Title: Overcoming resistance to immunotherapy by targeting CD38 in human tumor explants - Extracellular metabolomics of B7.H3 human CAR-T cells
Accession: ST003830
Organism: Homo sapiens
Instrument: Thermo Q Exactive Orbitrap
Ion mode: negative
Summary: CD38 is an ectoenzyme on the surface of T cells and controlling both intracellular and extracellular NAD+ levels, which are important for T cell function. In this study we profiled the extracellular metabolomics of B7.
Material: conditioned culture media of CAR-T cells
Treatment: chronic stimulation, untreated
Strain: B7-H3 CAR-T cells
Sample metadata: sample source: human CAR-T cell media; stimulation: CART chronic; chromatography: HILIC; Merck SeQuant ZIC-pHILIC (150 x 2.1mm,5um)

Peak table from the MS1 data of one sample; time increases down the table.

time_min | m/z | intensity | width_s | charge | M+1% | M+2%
14.63 | 333.046 | 2.8e5 | 40 | - | - | -
14.66 | 116.983 | 3.3e5 | 69 | - | - | -
14.68 | 98.967 | 2.9e5 | 202 | - | - | -
14.70 | 94.993 | 3.5e5 | 14 | - | - | -
14.72 | 116.928 | 2.3e6 | 48 | - | - | -
14.72 | 350.860 | 1.3e6 | 119 | 1 | 29 | 13
14.72 | 435.045 | 1.0e6 | 14 | 1 | 15 | -
14.72 | 117.928 | 2.8e5 | 45 | - | - | -
14.72 | 313.004 | 2.6e5 | 112 | - | - | -
14.74 | 273.882 | 1.5e6 | 100 | 1 | 6 | 6
14.74 | 196.903 | 8.0e5 | 57 | - | - | -
14.74 | 270.888 | 3.5e5 | 74 | - | - | -
14.78 | 192.911 | 9.9e5 | 57 | - | - | -
14.78 | 274.880 | 5.8e5 | 100 | - | - | -
14.78 | 428.838 | 2.5e5 | 123 | - | - | -
14.84 | 135.945 | 6.0e5 | 35 | - | - | -
14.86 | 149.009 | 7.3e5 | 12 | - | - | -
14.98 | 96.970 | 9.8e5 | 5 | - | - | -
15.04 | 114.933 | 1.3e6 | 11 | - | - | -
15.04 | 258.920 | 8.2e5 | 173 | - | - | -
15.04 | 298.913 | 4.5e5 | 171 | - | - | -
15.04 | 364.880 | 3.1e5 | 12 | - | - | -
15.04 | 220.936 | 2.5e5 | 174 | - | - | -
15.15 | 96.969 | 1.9e6 | 26 | - | - | -
15.19 | 299.062 | 2.7e5 | 20 | - | - | -
15.27 | 95.980 | 8.0e5 | 138 | - | - | -
15.27 | 390.981 | 2.9e5 | 107 | - | - | -
15.29 | 244.534 | 8.5e5 | 14 | 2 | 19 | -
15.29 | 490.077 | 5.6e5 | 15 | 1 | 21 | -
15.29 | 276.931 | 4.7e5 | 169 | - | - | -
15.35 | 184.000 | 4.2e5 | 14 | - | - | -
15.35 | 94.993 | 4.1e5 | 31 | - | - | -
15.37 | 174.947 | 4.2e5 | 87 | - | - | -
15.37 | 252.924 | 4.0e5 | 59 | - | - | -
15.37 | 372.971 | 3.1e5 | 98 | 1 | 15 | -
15.37 | 234.913 | 3.0e5 | 47 | - | - | -
15.37 | 294.993 | 2.5e5 | 97 | - | - | -
15.45 | 238.891 | 1.5e6 | 19 | - | - | -
15.47 | 135.945 | 1.0e6 | 97 | - | - | -
15.47 | 198.954 | 9.1e5 | 303 | - | - | -
